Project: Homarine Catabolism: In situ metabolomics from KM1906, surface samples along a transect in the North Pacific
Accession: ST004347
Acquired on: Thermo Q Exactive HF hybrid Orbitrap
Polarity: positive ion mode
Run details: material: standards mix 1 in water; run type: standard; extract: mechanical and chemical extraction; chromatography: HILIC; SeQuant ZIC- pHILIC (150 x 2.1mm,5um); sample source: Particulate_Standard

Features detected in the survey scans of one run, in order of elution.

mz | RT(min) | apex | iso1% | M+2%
237.062 | 1.67 | 4.1e4 | - | -
171.102 | 1.67 | 3.8e4 | - | -
218.103 | 1.67 | 3.3e4 | - | -
173.081 | 1.67 | 3.0e4 | - | -
195.138 | 1.67 | 2.9e4 | - | -
87.045 | 1.67 | 2.7e4 | - | -
386.130 | 1.67 | 2.7e4 | - | -
200.165 | 1.67 | 2.5e4 | - | -
394.353 | 1.67 | 2.4e4 | - | -
180.159 | 1.69 | 9.5e4 | - | -
327.031 | 1.69 | 7.7e4 | - | -
101.060 | 1.69 | 6.4e4 | - | -
95.050 | 1.69 | 5.5e4 | - | -
199.169 | 1.69 | 5.2e4 | - | -
344.120 | 1.69 | 5.0e4 | - | -
227.164 | 1.69 | 3.4e4 | - | -
186.185 | 1.69 | 3.1e4 | - | -
109.065 | 1.69 | 2.9e4 | - | -
193.159 | 1.69 | 2.8e4 | - | -
153.077 | 1.69 | 2.6e4 | - | -
225.196 | 1.69 | 2.5e4 | - | -
225.149 | 1.69 | 2.5e4 | - | -
246.170 | 1.69 | 2.5e4 | - | -
164.107 | 1.69 | 2.4e4 | - | -
160.133 | 1.71 | 1.0e5 | - | -
144.138 | 1.71 | 1.0e5 | - | -
189.114 | 1.71 | 5.7e4 | - | -
169.122 | 1.71 | 3.7e4 | - | -
338.056 | 1.71 | 3.3e4 | - | -
169.086 | 1.71 | 3.0e4 | - | -
473.958 | 1.71 | 2.8e4 | - | -
199.133 | 1.71 | 2.7e4 | - | -
204.087 | 1.72 | 6.0e4 | - | -
97.065 | 1.72 | 4.5e4 | - | -
123.117 | 1.72 | 4.1e4 | - | -
115.076 | 1.72 | 3.6e4 | - | -
401.160 | 1.72 | 2.9e4 | - | -
172.061 | 1.72 | 2.7e4 | - | -
469.939 | 1.72 | 2.6e4 | - | -
188.111 | 1.74 | 7.5e4 | - | -
209.154 | 1.74 | 7.1e4 | - | -
123.081 | 1.74 | 4.7e4 | - | -
229.199 | 1.74 | 3.2e4 | - | -
150.091 | 1.74 | 3.0e4 | - | -
130.123 | 1.75 | 4.1e4 | - | -
66.035 | 1.75 | 3.4e4 | - | -
114.055 | 1.75 | 3.0e4 | - | -
178.090 | 1.77 | 1.0e5 | - | -
73.065 | 1.77 | 6.5e4 | - | -
396.098 | 1.77 | 6.5e4 | - | -
121.065 | 1.77 | 4.8e4 | - | -
430.083 | 1.77 | 4.8e4 | - | -
149.117 | 1.77 | 4.5e4 | - | -
183.102 | 1.77 | 3.7e4 | - | -
307.097 | 1.77 | 3.6e4 | - | -
441.156 | 1.77 | 2.8e4 | - | -
246.243 | 1.77 | 2.7e4 | - | -
103.055 | 1.78 | 3.8e4 | - | -
141.091 | 1.78 | 2.9e4 | - | -
475.141 | 1.78 | 2.4e4 | - | -
176.092 | 1.80 | 3.0e4 | - | -
252.072 | 1.80 | 2.7e4 | - | -
400.888 | 1.81 | 2.8e4 | - | -
182.118 | 1.81 | 2.5e4 | - | -
302.196 | 1.83 | 9.2e4 | - | -
414.055 | 1.83 | 4.9e4 | - | -
146.081 | 1.83 | 3.9e4 | - | -
90.056 | 1.83 | 2.8e4 | - | -
227.201 | 1.83 | 2.7e4 | - | -
186.149 | 1.83 | 2.6e4 | - | -
104.053 | 1.85 | 5.4e4 | - | -
268.104 | 1.85 | 3.5e4 | - | -
218.211 | 1.85 | 2.9e4 | - | -
212.165 | 1.86 | 5.1e4 | - | -
223.046 | 1.86 | 3.3e4 | - | -
206.043 | 1.86 | 3.1e4 | - | -
243.207 | 1.86 | 2.9e4 | - | -
180.126 | 1.86 | 2.6e4 | - | -
210.113 | 1.88 | 8.7e4 | - | -
344.228 | 1.88 | 2.7e4 | - | -
214.180 | 1.91 | 2.6e4 | - | -
111.117 | 1.92 | 4.7e4 | - | -
230.175 | 1.92 | 4.2e4 | - | -
128.107 | 1.92 | 3.7e4 | - | -
172.153 | 1.92 | 2.8e4 | - | -
278.203 | 1.92 | 2.4e4 | - | -
300.202 | 1.94 | 4.2e4 | - | -
107.086 | 1.94 | 3.5e4 | - | -
126.092 | 1.96 | 3.8e4 | - | -
60.058 | 1.96 | 3.2e4 | - | -
294.155 | 1.96 | 2.5e4 | - | -
266.139 | 1.97 | 5.0e4 | - | -
709.515 | 1.97 | 3.3e4 | - | -
227.312 | 1.97 | 2.7e4 | - | -
283.175 | 1.97 | 2.6e4 | - | -
71.050 | 1.97 | 2.5e4 | - | -
62.982 | 1.97 | 2.4e4 | - | -
179.070 | 1.99 | 9.6e4 | - | -
143.107 | 1.99 | 8.6e4 | - | -
152.042 | 1.99 | 7.9e4 | - | -
173.024 | 1.99 | 4.1e4 | - | -
446.078 | 1.99 | 3.8e4 | - | -
171.102 | 1.99 | 2.6e4 | - | -
227.308 | 1.99 | 2.6e4 | - | -
91.051 | 1.99 | 2.5e4 | - | -
130.065 | 1.99 | 2.5e4 | - | -
248.186 | 2.00 | 6.2e4 | - | -
85.065 | 2.00 | 4.4e4 | - | -
125.096 | 2.00 | 4.2e4 | - | -
149.096 | 2.00 | 3.6e4 | - | -
167.107 | 2.02 | 1.2e5 | - | -
217.155 | 2.02 | 9.5e4 | - | -
119.049 | 2.02 | 3.1e4 | - | -
343.296 | 2.03 | 1.0e5 | - | -
239.149 | 2.03 | 9.1e4 | - | -
185.117 | 2.03 | 6.5e4 | - | -
256.176 | 2.03 | 4.0e4 | - | -
195.069 | 2.05 | 6.6e4 | - | -
144.066 | 2.05 | 2.9e4 | - | -
399.109 | 2.06 | 8.0e4 | - | -
216.160 | 2.06 | 3.2e4 | - | -
198.149 | 2.08 | 4.5e4 | - | -
152.128 | 2.08 | 3.0e4 | - | -
253.049 | 2.08 | 2.8e4 | - | -
334.310 | 2.08 | 2.6e4 | - | -
220.155 | 2.08 | 2.5e4 | - | -
234.206 | 2.08 | 2.4e4 | - | -
192.991 | 2.10 | 4.6e4 | - | -
157.086 | 2.11 | 4.5e4 | - | -
380.067 | 2.11 | 3.5e4 | - | -
148.061 | 2.13 | 4.5e4 | - | -
148.097 | 2.14 | 9.1e4 | - | -
212.149 | 2.14 | 4.5e4 | - | -
124.076 | 2.14 | 2.8e4 | - | -
432.388 | 2.14 | 2.6e4 | - | -
240.232 | 2.14 | 2.4e4 | - | -
138.091 | 2.16 | 4.5e4 | - | -
204.123 | 2.16 | 4.0e4 | - | -
222.053 | 2.19 | 5.9e4 | - | -
226.084 | 2.19 | 3.6e4 | - | -
208.155 | 2.19 | 3.4e4 | - | -
127.050 | 2.19 | 3.0e4 | - | -
304.248 | 2.19 | 2.5e4 | - | -
474.894 | 2.19 | 2.4e4 | - | -
330.191 | 2.21 | 7.4e4 | - | -
261.121 | 2.21 | 6.2e4 | - | -
316.285 | 2.21 | 3.6e4 | - | -
256.166 | 2.21 | 3.2e4 | - | -
342.203 | 2.21 | 3.0e4 | - | -
101.006 | 2.22 | 1.1e5 | - | -
285.200 | 2.22 | 8.9e4 | - | -
227.175 | 2.22 | 7.9e4 | - | -
199.039 | 2.22 | 7.8e4 | - | -
116.071 | 2.22 | 6.0e4 | - | -
91.037 | 2.22 | 4.3e4 | - | -
193.134 | 2.22 | 3.8e4 | - | -
119.030 | 2.22 | 3.3e4 | - | -
285.133 | 2.22 | 3.2e4 | - | -
227.310 | 2.22 | 3.2e4 | - | -
155.118 | 2.22 | 3.1e4 | - | -
138.066 | 2.22 | 3.1e4 | - | -
230.085 | 2.22 | 2.8e4 | - | -
264.160 | 2.22 | 2.5e4 | - | -
100.022 | 2.24 | 9.9e4 | - | -
220.133 | 2.24 | 9.7e4 | - | -
281.063 | 2.24 | 9.1e4 | - | -
119.032 | 2.24 | 8.4e4 | - | -
195.006 | 2.24 | 6.6e4 | - | -
155.107 | 2.24 | 6.4e4 | - | -
93.070 | 2.24 | 6.3e4 | - | -
140.034 | 2.24 | 5.0e4 | - | -
127.087 | 2.24 | 5.0e4 | - | -
331.115 | 2.24 | 4.6e4 | - | -
202.144 | 2.24 | 4.4e4 | - | -
455.367 | 2.24 | 4.0e4 | - | -
152.071 | 2.24 | 3.9e4 | - | -
147.055 | 2.24 | 3.3e4 | - | -
184.133 | 2.24 | 3.0e4 | - | -
211.108 | 2.24 | 3.0e4 | - | -
183.102 | 2.24 | 2.9e4 | - | -
166.086 | 2.24 | 2.8e4 | - | -
127.075 | 2.24 | 2.7e4 | - | -
280.139 | 2.25 | 1.1e5 | - | -
168.123 | 2.25 | 1.0e5 | - | -
159.030 | 2.25 | 9.9e4 | - | -
172.116 | 2.25 | 9.3e4 | - | -
315.301 | 2.25 | 8.8e4 | - | -
112.040 | 2.25 | 8.2e4 | - | -
239.175 | 2.25 | 5.0e4 | - | -
172.097 | 2.25 | 4.9e4 | - | -
125.082 | 2.25 | 4.9e4 | - | -
206.140 | 2.25 | 4.8e4 | - | -
139.075 | 2.25 | 4.4e4 | - | -
228.123 | 2.25 | 3.4e4 | - | -
248.164 | 2.25 | 3.3e4 | - | -
165.071 | 2.25 | 3.2e4 | - | -
340.394 | 2.25 | 3.2e4 | - | -
138.055 | 2.25 | 3.1e4 | - | -
330.264 | 2.25 | 3.1e4 | - | -
81.071 | 2.25 | 3.0e4 | - | -
101.080 | 2.25 | 3.0e4 | - | -
156.102 | 2.25 | 2.9e4 | - | -
100.040 | 2.25 | 2.6e4 | - | -
170.118 | 2.27 | 1.2e5 | - | -
188.128 | 2.27 | 1.0e5 | - | -
98.072 | 2.27 | 7.7e4 | - | -
154.086 | 2.27 | 5.1e4 | - | -
191.111 | 2.27 | 5.0e4 | - | -
332.184 | 2.27 | 4.6e4 | - | -
182.118 | 2.27 | 2.5e4 | - | -
230.248 | 2.28 | 9.5e4 | - | -
250.104 | 2.28 | 9.2e4 | - | -
128.071 | 2.28 | 6.9e4 | - | -
71.050 | 2.28 | 6.0e4 | - | -
143.049 | 2.28 | 4.5e4 | - | -
176.092 | 2.28 | 4.4e4 | - | -
294.119 | 2.28 | 4.1e4 | - | -
216.095 | 2.28 | 3.9e4 | - | -
117.066 | 2.28 | 3.3e4 | - | -
126.066 | 2.28 | 3.1e4 | - | -
166.050 | 2.28 | 2.5e4 | - | -
224.059 | 2.28 | 2.5e4 | - | -
165.067 | 2.30 | 9.4e4 | - | -
114.559 | 2.30 | 4.6e4 | - | -
244.118 | 2.30 | 3.5e4 | - | -
396.062 | 2.30 | 2.8e4 | - | -
73.533 | 2.30 | 2.6e4 | - | -
142.086 | 2.30 | 2.4e4 | - | -
147.081 | 2.31 | 3.6e4 | - | -
122.547 | 2.31 | 2.9e4 | - | -
174.113 | 2.31 | 2.6e4 | - | -
88.051 | 2.31 | 2.5e4 | - | -
82.014 | 2.33 | 9.5e4 | - | -
94.546 | 2.33 | 7.5e4 | - | -
82.538 | 2.33 | 5.0e4 | - | -
297.041 | 2.33 | 3.7e4 | - | -
180.045 | 2.33 | 2.8e4 | - | -
112.062 | 2.34 | 1.2e5 | - | -
122.007 | 2.34 | 4.4e4 | - | -
318.112 | 2.34 | 4.1e4 | - | -
111.067 | 2.34 | 2.4e4 | - | -
102.055 | 2.36 | 7.2e4 | - | -
166.046 | 2.36 | 4.3e4 | - | -
96.056 | 2.36 | 3.7e4 | - | -
85.051 | 2.36 | 3.0e4 | - | -
112.087 | 2.36 | 2.8e4 | - | -
144.081 | 2.36 | 2.5e4 | - | -
100.025 | 2.38 | 5.2e4 | - | -
158.081 | 2.38 | 3.5e4 | - | -
397.974 | 2.38 | 2.5e4 | - | -
398.994 | 2.39 | 5.9e4 | - | -
103.956 | 2.39 | 5.7e4 | - | -
137.027 | 2.39 | 5.5e4 | - | -
413.988 | 2.39 | 2.7e4 | - | -
235.913 | 2.41 | 1.0e5 | - | -
149.014 | 2.41 | 4.4e4 | - | -
301.096 | 2.41 | 4.4e4 | - | -
142.052 | 2.41 | 3.4e4 | - | -
275.091 | 2.41 | 3.2e4 | - | -
108.058 | 2.41 | 2.4e4 | - | -
411.989 | 2.42 | 5.7e4 | - | -
357.967 | 2.42 | 5.3e4 | - | -
319.169 | 2.42 | 3.5e4 | - | -
121.966 | 2.42 | 3.0e4 | - | -
400.992 | 2.42 | 3.0e4 | - | -
474.894 | 2.42 | 2.6e4 | - | -
325.081 | 2.42 | 2.6e4 | - | -
237.911 | 2.44 | 3.1e4 | - | -
548.078 | 2.45 | 1.1e5 | - | -
147.984 | 2.45 | 2.6e4 | - | -
141.114 | 2.47 | 1.0e5 | - | -
103.051 | 2.47 | 3.0e4 | - | -
402.071 | 2.47 | 2.9e4 | - | -
270.038 | 2.47 | 2.5e4 | - | -
91.051 | 2.48 | 2.7e4 | - | -
79.022 | 2.50 | 7.2e4 | - | -
172.061 | 2.50 | 4.6e4 | - | -
120.066 | 2.53 | 5.8e4 | - | -
139.050 | 2.53 | 3.8e4 | - | -
203.103 | 2.56 | 5.8e4 | - | -
121.040 | 2.56 | 2.7e4 | - | -
225.085 | 2.58 | 3.3e4 | - | -
227.307 | 2.58 | 3.0e4 | - | -
549.080 | 2.58 | 2.5e4 | - | -
680.481 | 2.59 | 3.8e4 | - | -
219.048 | 2.59 | 2.6e4 | - | -
248.161 | 2.61 | 3.6e4 | - | -
266.083 | 2.62 | 4.0e4 | - | -
199.054 | 2.64 | 2.5e4 | - | -
115.964 | 2.64 | 2.4e4 | - | -
476.168 | 2.68 | 4.3e4 | - | -
493.078 | 2.68 | 2.7e4 | - | -
347.120 | 2.68 | 2.5e4 | - | -
275.175 | 2.68 | 2.4e4 | - | -
81.034 | 2.71 | 6.7e4 | - | -
216.095 | 2.71 | 2.9e4 | - | -
227.304 | 2.71 | 2.4e4 | - | -
117.055 | 2.75 | 6.5e4 | - | -
779.132 | 2.75 | 3.1e4 | - | -
537.043 | 2.75 | 2.8e4 | - | -
306.094 | 2.78 | 4.1e4 | - | -
99.045 | 2.79 | 5.1e4 | - | -
485.188 | 2.82 | 4.8e4 | - | -
124.042 | 2.88 | 8.1e4 | - | -
286.213 | 2.88 | 2.4e4 | - | -
312.229 | 2.90 | 3.5e4 | - | -
243.207 | 2.90 | 3.4e4 | - | -
214.180 | 2.90 | 2.5e4 | - | -
110.072 | 2.91 | 8.5e4 | - | -
241.004 | 2.91 | 3.5e4 | - | -
70.041 | 2.91 | 3.0e4 | - | -
96.056 | 2.93 | 4.8e4 | - | -
85.051 | 2.93 | 4.4e4 | - | -
84.056 | 2.93 | 3.0e4 | - | -
167.093 | 2.93 | 2.9e4 | - | -
142.004 | 2.93 | 2.8e4 | - | -
168.077 | 2.93 | 2.4e4 | - | -
144.081 | 2.93 | 2.4e4 | - | -
304.248 | 2.93 | 2.4e4 | - | -
287.062 | 2.95 | 4.2e4 | - | -
397.166 | 2.95 | 2.6e4 | - | -
250.051 | 2.95 | 2.6e4 | - | -
464.374 | 2.96 | 6.1e4 | - | -
93.045 | 2.96 | 3.3e4 | - | -
108.045 | 2.96 | 3.1e4 | - | -
97.065 | 2.96 | 3.0e4 | - | -
125.082 | 2.96 | 2.9e4 | - | -
112.087 | 2.96 | 2.8e4 | - | -
227.201 | 2.96 | 2.6e4 | - | -
482.406 | 2.96 | 2.5e4 | - | -
117.055 | 3.01 | 5.4e4 | - | -
261.243 | 3.01 | 2.7e4 | - | -
250.094 | 3.05 | 3.9e4 | - | -
325.081 | 3.05 | 2.6e4 | - | -
153.091 | 3.15 | 2.5e4 | - | -
178.123 | 3.16 | 2.5e4 | - | -
474.894 | 3.18 | 3.1e4 | - | -
709.515 | 3.18 | 3.0e4 | - | -
140.126 | 3.18 | 2.7e4 | - | -
103.051 | 3.18 | 2.5e4 | - | -
270.038 | 3.18 | 2.4e4 | - | -
258.206 | 3.22 | 4.9e4 | - | -
239.149 | 3.22 | 2.4e4 | - | -
266.007 | 3.24 | 2.4e4 | - | -
95.050 | 3.25 | 5.3e4 | - | -
169.122 | 3.25 | 2.6e4 | - | -
520.355 | 3.25 | 2.4e4 | - | -
94.546 | 3.27 | 4.8e4 | - | -
124.041 | 3.30 | 9.2e4 | - | -
400.888 | 3.30 | 3.0e4 | - | -
216.095 | 3.32 | 3.6e4 | - | -
153.077 | 3.33 | 3.1e4 | - | -
62.982 | 3.33 | 2.7e4 | - | -
227.303 | 3.35 | 2.5e4 | - | -
240.232 | 3.45 | 2.5e4 | - | -
397.166 | 3.56 | 2.7e4 | - | -
473.958 | 3.59 | 3.4e4 | - | -
211.169 | 3.59 | 3.0e4 | - | -
65.027 | 3.59 | 2.6e4 | - | -
155.107 | 3.59 | 2.5e4 | - | -
368.098 | 3.61 | 3.0e4 | - | -
85.051 | 3.64 | 2.7e4 | - | -
110.060 | 3.64 | 2.5e4 | - | -
112.062 | 3.66 | 1.0e5 | - | -
150.113 | 3.66 | 4.5e4 | - | -
114.055 | 3.66 | 3.9e4 | - | -
182.118 | 3.67 | 2.4e4 | - | -
396.916 | 3.70 | 4.9e4 | - | -
284.295 | 3.70 | 3.8e4 | - | -
230.248 | 3.75 | 1.1e5 | - | -
267.127 | 3.76 | 4.7e4 | - | -
120.056 | 3.78 | 2.4e4 | - | -
138.091 | 3.79 | 2.7e4 | - | -
191.049 | 3.81 | 7.2e4 | - | -
117.111 | 3.81 | 2.4e4 | - | -
391.961 | 3.83 | 7.8e4 | 24 | -
193.134 | 3.83 | 2.7e4 | - | -
202.217 | 3.83 | 2.4e4 | - | -
342.203 | 3.83 | 2.4e4 | - | -
111.081 | 3.83 | 2.4e4 | - | -
415.212 | 3.84 | 2.6e4 | - | -
394.353 | 3.84 | 2.5e4 | - | -
86.097 | 3.86 | 4.2e4 | - | -
133.069 | 3.87 | 4.2e4 | - | -
273.254 | 3.87 | 3.5e4 | - | -
294.206 | 3.89 | 4.2e4 | - | -
176.030 | 3.90 | 4.4e4 | - | -
216.095 | 3.90 | 2.8e4 | - | -
340.148 | 3.90 | 2.7e4 | - | -
136.076 | 3.90 | 2.4e4 | - | -
493.327 | 3.92 | 3.2e4 | - | -
214.180 | 3.92 | 2.5e4 | - | -
420.332 | 3.93 | 3.2e4 | - | -
198.149 | 3.93 | 3.1e4 | - | -
390.965 | 3.93 | 2.6e4 | - | -
316.285 | 3.93 | 2.5e4 | - | -
245.194 | 3.95 | 3.1e4 | - | -
230.175 | 3.95 | 2.8e4 | - | -
319.169 | 3.96 | 4.7e4 | - | -
127.087 | 3.96 | 2.6e4 | - | -
